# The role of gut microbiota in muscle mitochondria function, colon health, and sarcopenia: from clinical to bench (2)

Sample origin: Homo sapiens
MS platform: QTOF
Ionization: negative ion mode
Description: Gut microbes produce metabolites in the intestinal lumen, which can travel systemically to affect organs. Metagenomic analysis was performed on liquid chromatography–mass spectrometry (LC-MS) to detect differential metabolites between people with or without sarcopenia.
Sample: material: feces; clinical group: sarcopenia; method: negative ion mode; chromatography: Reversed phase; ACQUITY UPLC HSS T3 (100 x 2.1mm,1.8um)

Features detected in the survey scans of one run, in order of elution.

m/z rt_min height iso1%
177.845 3.80 4.1e2 -
329.103 3.80 2.9e2 -
253.112 3.81 7.3e2 -
192.958 3.81 5.3e2 -
459.094 3.81 5.0e2 -
195.933 3.81 4.0e2 -
595.144 3.82 8.5e2 -
286.035 3.82 4.2e2 -
261.161 3.82 3.2e2 -
1036.992 3.82 2.8e2 -
209.949 3.83 6.8e2 -
391.103 3.83 2.7e2 -
275.149 3.83 6.5e2 -
203.129 3.83 5.9e2 -
257.009 3.83 4.5e2 -
201.834 3.84 5.9e2 -
319.131 3.85 4.3e2 -
445.993 3.85 4.3e2 -
345.099 3.85 3.8e2 -
158.847 3.85 3.0e2 -
261.134 3.86 5.7e2 -
346.150 3.86 5.7e2 -
443.995 3.86 5.6e2 -
450.109 3.86 4.1e2 -
301.165 3.87 1.4e3 -
347.077 3.87 8.1e2 -
424.217 3.87 7.6e2 -
222.952 3.87 5.3e2 -
303.086 3.87 5.1e2 -
349.092 3.87 4.4e2 -
459.188 3.87 3.0e2 -
244.119 3.87 1.1e3 -
248.092 3.87 1.0e3 -
157.087 3.87 7.9e2 -
423.184 3.87 6.6e2 -
273.134 3.87 5.9e2 -
349.130 3.87 5.6e2 -
423.126 3.87 5.0e2 -
397.095 3.88 6.7e2 -
332.113 3.88 6.3e2 -
231.123 3.88 5.8e2 -
141.017 3.88 4.0e2 -
395.080 3.89 6.7e2 -
217.108 3.89 6.3e2 -
363.108 3.89 3.8e2 -
333.061 3.89 3.4e2 -
305.151 3.90 8.2e2 -
233.093 3.90 5.7e2 -
345.133 3.91 5.7e2 -
348.165 3.91 5.4e2 -
291.899 3.91 4.9e2 -
321.145 3.91 4.9e2 -
408.130 3.91 4.0e2 -
145.863 3.91 3.0e2 -
275.149 3.92 3.9e2 -
421.149 3.92 2.9e2 -
287.186 3.92 7.1e2 -
562.995 3.92 6.4e2 -
351.150 3.92 3.4e2 -
325.898 3.92 2.9e2 -
278.103 3.93 7.4e2 -
400.171 3.93 4.4e2 -
527.019 3.93 4.2e2 -
475.100 3.93 3.9e2 -
103.920 3.93 3.0e2 -
447.140 3.94 1.1e3 30
121.066 3.94 7.6e2 -
564.993 3.94 5.7e2 -
327.098 3.94 4.8e2 -
384.145 3.94 4.6e2 -
197.903 3.94 4.0e2 -
170.884 3.94 3.2e2 -
187.007 3.95 1.2e3 -
223.841 3.95 5.4e2 -
107.051 3.95 4.4e2 -
119.037 3.95 2.6e2 -
283.155 3.96 7.1e2 -
983.990 3.96 3.4e2 -
267.090 3.97 1.2e3 -
451.177 3.97 8.2e2 -
251.096 3.97 5.9e2 -
371.212 3.97 3.9e2 -
424.217 3.97 3.6e2 -
158.847 3.97 3.0e2 -
478.196 3.97 1.2e3 -
513.168 3.97 4.7e2 -
203.832 3.97 3.8e2 -
259.118 3.98 7.2e2 -
215.129 3.98 4.8e2 -
375.107 3.98 3.4e2 -
217.850 3.98 3.3e2 -
955.968 3.98 3.1e2 -
261.161 3.99 1.3e3 -
287.092 3.99 7.5e2 -
307.086 3.99 6.5e2 -
421.128 3.99 5.2e2 -
238.074 3.99 5.1e2 -
111.075 3.99 4.8e2 -
179.841 3.99 4.2e2 -
279.170 3.99 4.1e2 -
343.103 4.00 1.3e3 -
316.913 4.00 1.3e3 -
386.156 4.00 1.3e3 35
136.077 4.00 1.1e3 -
318.910 4.00 1.0e3 -
320.906 4.00 3.7e2 -
222.832 4.00 3.5e2 -
314.060 4.00 3.5e2 -
305.150 4.01 1.2e3 -
259.816 4.01 1.0e3 -
361.132 4.01 9.2e2 -
241.049 4.01 6.0e2 -
383.217 4.01 5.0e2 -
424.124 4.01 3.6e2 -
143.071 4.01 2.9e2 -
317.033 4.01 2.7e2 -
307.166 4.02 5.1e2 -
453.968 4.02 3.9e2 -
243.899 4.02 3.6e2 -
373.149 4.02 3.3e2 -
363.238 4.02 7.0e2 -
307.124 4.02 5.3e2 -
286.166 4.02 5.3e2 -
427.069 4.02 5.1e2 -
275.177 4.02 4.2e2 -
367.076 4.02 4.1e2 -
337.047 4.02 3.7e2 -
241.107 4.02 3.6e2 -
374.087 4.02 3.5e2 -
365.079 4.03 1.1e3 -
319.166 4.03 5.2e2 -
491.941 4.03 4.3e2 -
489.943 4.03 3.8e2 -
255.123 4.03 3.4e2 -
359.163 4.04 7.5e2 -
373.152 4.04 3.2e2 -
195.933 4.04 3.2e2 -
263.058 4.05 8.0e2 -
289.165 4.06 4.8e2 -
528.233 4.07 7.5e2 -
190.051 4.07 6.4e2 -
405.110 4.07 6.3e2 -
328.042 4.07 5.7e2 -
437.097 4.07 4.7e2 -
417.167 4.07 4.5e2 -
172.040 4.07 3.4e2 -
142.066 4.07 1.4e3 -
423.119 4.07 1.3e3 -
174.056 4.07 1.2e3 -
127.870 4.07 1.2e3 -
146.062 4.07 1.2e3 -
349.119 4.07 1.1e3 25
414.151 4.07 1.0e3 -
236.056 4.07 9.8e2 -
421.103 4.07 9.2e2 -
289.044 4.07 8.0e2 -
265.046 4.07 7.6e2 -
132.046 4.07 7.0e2 -
431.120 4.07 5.9e2 -
331.081 4.07 5.9e2 -
324.015 4.07 5.6e2 -
191.046 4.07 5.3e2 -
439.115 4.07 5.1e2 -
218.046 4.07 4.7e2 -
363.098 4.07 4.4e2 -
286.069 4.07 4.2e2 -
160.040 4.07 4.2e2 -
381.191 4.07 4.1e2 -
234.041 4.07 3.8e2 -
362.054 4.07 3.5e2 -
131.038 4.07 3.5e2 -
317.066 4.08 7.0e2 -
262.025 4.08 6.2e2 -
378.082 4.08 5.3e2 -
346.972 4.08 4.2e2 -
398.156 4.08 3.5e2 -
452.109 4.08 2.8e2 -
335.160 4.09 1.4e3 23
355.889 4.09 6.5e2 -
333.097 4.09 5.1e2 -
353.892 4.10 5.0e2 -
149.060 4.10 3.8e2 -
441.139 4.11 1.1e3 -
259.118 4.11 2.8e2 -
251.059 4.12 5.1e2 -
245.139 4.12 4.2e2 -
423.127 4.12 7.1e2 -
459.105 4.12 6.4e2 -
259.050 4.12 5.0e2 -
183.064 4.12 4.8e2 -
222.831 4.12 4.7e2 -
259.145 4.13 5.2e2 -
269.149 4.13 4.9e2 -
243.124 4.13 4.0e2 -
179.841 4.13 3.8e2 -
303.136 4.14 5.0e2 -
333.061 4.14 4.0e2 -
187.097 4.14 3.5e2 -
229.108 4.15 1.4e3 -
426.945 4.15 7.5e2 -
428.941 4.15 7.4e2 -
182.083 4.15 6.0e2 -
103.921 4.15 3.1e2 -
199.098 4.15 2.7e2 -
364.067 4.16 7.2e2 -
283.097 4.16 6.4e2 -
400.139 4.16 6.3e2 -
283.156 4.16 4.6e2 -
339.094 4.16 3.6e2 -
438.132 4.16 3.5e2 -
275.177 4.16 3.3e2 -
404.059 4.16 3.0e2 -
383.134 4.17 1.3e3 -
289.164 4.17 8.6e2 -
465.150 4.17 7.8e2 -
553.116 4.17 7.3e2 -
301.072 4.17 7.0e2 -
537.090 4.17 6.4e2 -
195.030 4.17 5.2e2 -
239.107 4.17 5.0e2 -
955.968 4.17 2.9e2 -
301.070 4.17 7.5e2 -
192.958 4.17 5.0e2 -
213.113 4.17 4.4e2 -
358.129 4.18 9.1e2 -
609.327 4.18 6.5e2 -
222.952 4.18 5.4e2 -
195.933 4.18 4.4e2 -
220.846 4.18 3.8e2 -
443.946 4.18 3.6e2 -
530.253 4.19 1.3e3 -
403.104 4.19 6.1e2 -
457.182 4.19 4.3e2 -
514.892 4.19 3.0e2 -
225.927 4.20 7.0e2 -
299.128 4.20 5.8e2 -
168.887 4.20 4.1e2 -
533.310 4.21 1.2e3 36
177.845 4.21 3.9e2 -
243.898 4.21 2.7e2 -
245.139 4.22 8.5e2 -
569.286 4.22 4.4e2 -
217.851 4.22 3.9e2 -
224.827 4.22 3.4e2 -
203.832 4.22 3.3e2 -
335.112 4.22 4.8e2 -
170.885 4.23 3.3e2 -
189.858 4.23 3.0e2 -
257.139 4.23 3.0e2 -
446.144 4.24 1.4e3 31
209.949 4.24 7.7e2 -
287.149 4.24 4.4e2 -
158.847 4.24 3.1e2 -
428.134 4.25 8.9e2 -
187.861 4.25 5.3e2 -
229.108 4.26 3.8e2 -
259.050 4.27 8.1e2 -
533.251 4.27 5.9e2 -
183.064 4.27 4.9e2 -
422.174 4.27 4.6e2 -
99.082 4.27 4.6e2 -
199.098 4.27 4.0e2 -
143.071 4.27 3.8e2 -
441.138 4.27 3.6e2 -
154.062 4.27 3.1e2 -
273.170 4.27 2.7e2 -
241.123 4.27 9.3e2 -
291.902 4.27 8.3e2 -
439.987 4.27 8.0e2 -
400.101 4.27 5.6e2 -
223.840 4.27 5.2e2 -
262.024 4.27 4.9e2 -
273.134 4.27 4.7e2 -
1036.989 4.27 2.3e2 -
475.965 4.28 1.1e3 -
289.905 4.28 1.0e3 -
477.962 4.28 9.8e2 -
351.100 4.28 8.6e2 -
149.009 4.28 8.5e2 -
413.090 4.28 7.1e2 -
441.985 4.28 5.6e2 -
141.017 4.28 3.7e2 -
479.959 4.28 3.5e2 -
483.289 4.28 3.4e2 -
519.331 4.28 3.3e2 -
445.113 4.29 6.0e2 -
385.166 4.29 4.9e2 -
309.137 4.30 5.1e2 -
237.124 4.31 4.8e2 -
733.273 4.32 5.6e2 -
263.096 4.32 1.0e3 -
657.289 4.32 3.8e2 -
299.113 4.32 3.8e2 -
170.885 4.32 3.1e2 -
347.113 4.34 9.8e2 -
120.075 4.34 5.7e2 -
164.066 4.34 5.5e2 -
983.988 4.34 3.2e2 -
400.139 4.34 2.9e2 -
405.157 4.34 2.9e2 -
157.087 4.35 1.4e3 -
319.128 4.36 5.8e2 -
197.903 4.36 3.4e2 -
981.015 4.36 3.0e2 -
275.143 4.36 2.9e2 -
203.832 4.36 2.7e2 -
243.124 4.37 6.7e2 -
210.113 4.37 6.3e2 -
85.030 4.37 4.7e2 -
529.286 4.37 4.2e2 -
466.291 4.38 1.3e3 38
327.108 4.38 7.0e2 -
335.160 4.38 6.5e2 -
259.145 4.38 5.2e2 -
303.135 4.38 3.9e2 -
533.309 4.38 3.5e2 -
224.827 4.39 3.2e2 -
955.968 4.40 2.8e2 -
439.831 4.41 1.1e3 -
441.828 4.41 1.0e3 -
443.825 4.41 4.5e2 -
232.984 4.41 4.1e2 -
349.935 4.42 1.2e3 -
347.939 4.42 1.1e3 -
209.080 4.42 1.0e3 -
313.959 4.42 9.1e2 -
406.207 4.42 8.1e2 -
370.004 4.42 5.6e2 -
288.039 4.42 5.5e2 -
248.979 4.42 5.5e2 -
169.087 4.42 4.7e2 -
283.118 4.42 4.4e2 -
309.146 4.42 3.8e2 -
173.082 4.42 9.3e2 -
407.174 4.42 6.3e2 -
280.129 4.42 3.0e2 -
358.149 4.43 1.1e3 -
423.169 4.43 6.2e2 -
331.154 4.43 5.0e2 -
394.150 4.43 4.8e2 -
271.060 4.43 3.3e2 -
607.185 4.43 3.0e2 -
345.098 4.43 2.7e2 -
667.284 4.44 4.2e2 -
136.077 4.45 9.3e2 -
572.213 4.45 7.7e2 -
427.069 4.45 7.4e2 -
509.217 4.45 7.2e2 -
545.280 4.45 6.7e2 -
375.148 4.45 6.4e2 -
257.166 4.45 6.3e2 -
400.172 4.45 5.9e2 -
498.017 4.45 5.2e2 -
351.085 4.45 5.0e2 -
580.253 4.45 4.2e2 -
316.122 4.45 3.9e2 -
489.944 4.45 3.6e2 -
430.207 4.46 1.3e3 -
333.109 4.46 5.2e2 -
442.114 4.46 4.0e2 -
401.123 4.46 4.0e2 -
275.176 4.46 3.6e2 -
445.133 4.46 3.3e2 -
239.128 4.46 3.1e2 -
351.191 4.46 1.4e3 25
403.188 4.46 7.5e2 -
259.119 4.46 6.0e2 -
853.412 4.46 5.0e2 -
528.009 4.46 4.2e2 -
187.861 4.46 3.4e2 -
447.147 4.46 3.1e2 -
514.892 4.46 2.5e2 -
281.149 4.47 6.6e2 -
353.170 4.47 4.5e2 -
526.011 4.47 4.4e2 -
224.827 4.47 3.7e2 -
444.128 4.48 1.2e3 -
381.191 4.48 6.1e2 -
121.029 4.49 1.3e3 -
446.144 4.49 9.1e2 -
220.115 4.49 7.0e2 -
472.985 4.49 4.6e2 -
347.243 4.49 4.0e2 -
146.058 4.49 3.8e2 -
141.017 4.49 3.5e2 -
405.157 4.49 2.8e2 -
257.139 4.49 2.6e2 -
233.138 4.49 2.3e2 -
201.802 4.50 6.0e2 -
168.887 4.50 3.9e2 -
285.964 4.50 2.4e2 -
609.327 4.51 1.1e3 44
331.118 4.51 5.3e2 -
189.957 4.51 4.0e2 -
99.009 4.51 2.9e2 -
144.045 4.51 8.5e2 -
474.982 4.51 4.8e2 -
283.967 4.51 4.1e2 -
255.133 4.51 3.9e2 -
195.933 4.51 3.7e2 -
